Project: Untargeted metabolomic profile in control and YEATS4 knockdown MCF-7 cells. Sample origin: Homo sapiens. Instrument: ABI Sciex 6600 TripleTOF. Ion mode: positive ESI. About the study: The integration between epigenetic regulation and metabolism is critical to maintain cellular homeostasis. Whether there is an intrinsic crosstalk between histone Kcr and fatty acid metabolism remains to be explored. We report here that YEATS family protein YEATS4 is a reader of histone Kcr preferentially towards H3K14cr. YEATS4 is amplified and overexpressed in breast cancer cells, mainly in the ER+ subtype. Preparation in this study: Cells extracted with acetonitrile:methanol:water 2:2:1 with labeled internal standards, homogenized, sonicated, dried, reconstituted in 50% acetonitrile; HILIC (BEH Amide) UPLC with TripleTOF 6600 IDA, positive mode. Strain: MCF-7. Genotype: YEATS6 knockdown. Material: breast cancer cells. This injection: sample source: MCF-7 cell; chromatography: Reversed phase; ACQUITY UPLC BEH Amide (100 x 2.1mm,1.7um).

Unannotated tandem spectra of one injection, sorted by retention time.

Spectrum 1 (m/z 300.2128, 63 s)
45.034:42 55.056:20 56.049:18 57.071:11 67.055:20 69.072:29 70.066:22 71.088:11 79.055:9 81.071:14 82.070:9 83.087:11 89.062:100 93.073:13 95.088:28 97.107:11 107.087:23 133.092:20 252.281:36 264.278:44 282.290:58 288.303:29

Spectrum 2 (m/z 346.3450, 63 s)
57.070:6 65.041:3 70.070:6 71.088:3 74.064:2 88.078:14 92.083:2 98.986:5 102.097:6 109.102:3 117.143:3 122.089:3 123.064:3 136.069:3 223.981:3 264.184:3 265.039:3 282.295:3 284.306:70 298.327:8 328.335:12 346.345:100

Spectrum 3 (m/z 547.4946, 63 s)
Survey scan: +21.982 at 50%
121.103:75 133.119:25 135.121:25 140.859:25 144.834:25 145.170:25 152.923:25 173.076:25 174.155:25 183.171:25 183.877:25 184.083:25 185.788:25 228.193:25 229.245:25 284.303:75 346.361:75 348.297:50 379.725:50 477.298:50 537.768:50 547.491:100

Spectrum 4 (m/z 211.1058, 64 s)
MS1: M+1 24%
61.057:50 67.055:50 70.066:50 91.053:100 109.038:50 125.984:50 134.021:43 140.050:43 141.907:43 142.073:43 145.125:43 156.175:50 164.949:50 166.067:50 177.072:50 180.173:50 184.097:100 187.953:50 194.085:100 195.091:50 196.954:50 204.796:50

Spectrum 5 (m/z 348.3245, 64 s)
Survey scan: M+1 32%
57.066:8 61.034:16 83.016:8 86.069:8 88.077:8 90.088:8 98.995:8 102.093:8 106.927:8 113.027:8 115.872:8 127.126:8 155.089:8 172.128:8 186.225:16 203.146:8 211.119:8 242.223:8 255.133:8 256.275:100 277.061:8 348.320:39

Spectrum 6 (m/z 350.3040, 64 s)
61.914:10 70.064:10 88.079:10 89.059:10 92.916:10 110.964:10 146.125:10 147.085:21 148.084:10 166.018:10 176.136:10 181.967:10 184.209:10 200.204:10 213.215:10 214.236:10 244.233:100 250.813:10 256.275:31 272.964:21 288.267:31 350.306:51

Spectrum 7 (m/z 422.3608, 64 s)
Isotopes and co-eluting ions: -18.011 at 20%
44.068:33 53.072:33 100.907:33 122.081:33 123.058:33 135.084:67 135.982:33 137.125:67 149.007:33 172.210:33 178.017:33 179.108:67 184.068:33 198.967:33 199.938:33 203.116:33 211.791:33 223.143:67 223.761:33 272.273:67 316.296:100 350.301:100

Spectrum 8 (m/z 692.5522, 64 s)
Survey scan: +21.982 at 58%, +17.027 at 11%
184.080:100 185.084:2 211.178:2 482.353:2 547.488:7 675.333:2 688.442:2 688.556:2 692.544:43

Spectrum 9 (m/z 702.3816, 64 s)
115.011:2 124.999:2 184.080:100 407.310:2 547.485:2 561.510:25 576.687:2 692.559:9

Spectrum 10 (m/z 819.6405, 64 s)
184.083:100 185.088:11 185.195:5 187.047:5 193.780:5 198.035:11 209.057:5 211.115:5 215.053:5 221.829:5 230.822:5 232.259:11 561.507:16 677.581:11 678.591:22 702.551:27 764.574:22 771.580:11 785.619:11 792.480:16 801.594:22 817.030:11

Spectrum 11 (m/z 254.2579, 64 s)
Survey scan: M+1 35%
57.070:33 57.951:33 59.051:67 67.055:67 69.094:67 89.059:33 93.076:33 95.091:33 107.090:33 109.951:33 110.923:33 113.106:33 123.055:67 124.146:33 125.995:33 129.880:33 133.868:33 136.067:33 138.050:33 138.815:33 139.109:33 254.261:100

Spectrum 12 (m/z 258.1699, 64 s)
48.028:11 57.072:11 70.068:100 81.073:11 84.086:47 89.070:11 91.060:22 100.115:16 105.073:27 117.073:22 129.079:11 130.071:11 132.081:16 139.167:11 142.083:11 142.939:11 144.084:75 154.076:11 174.105:11 186.129:11 194.981:11 241.010:11
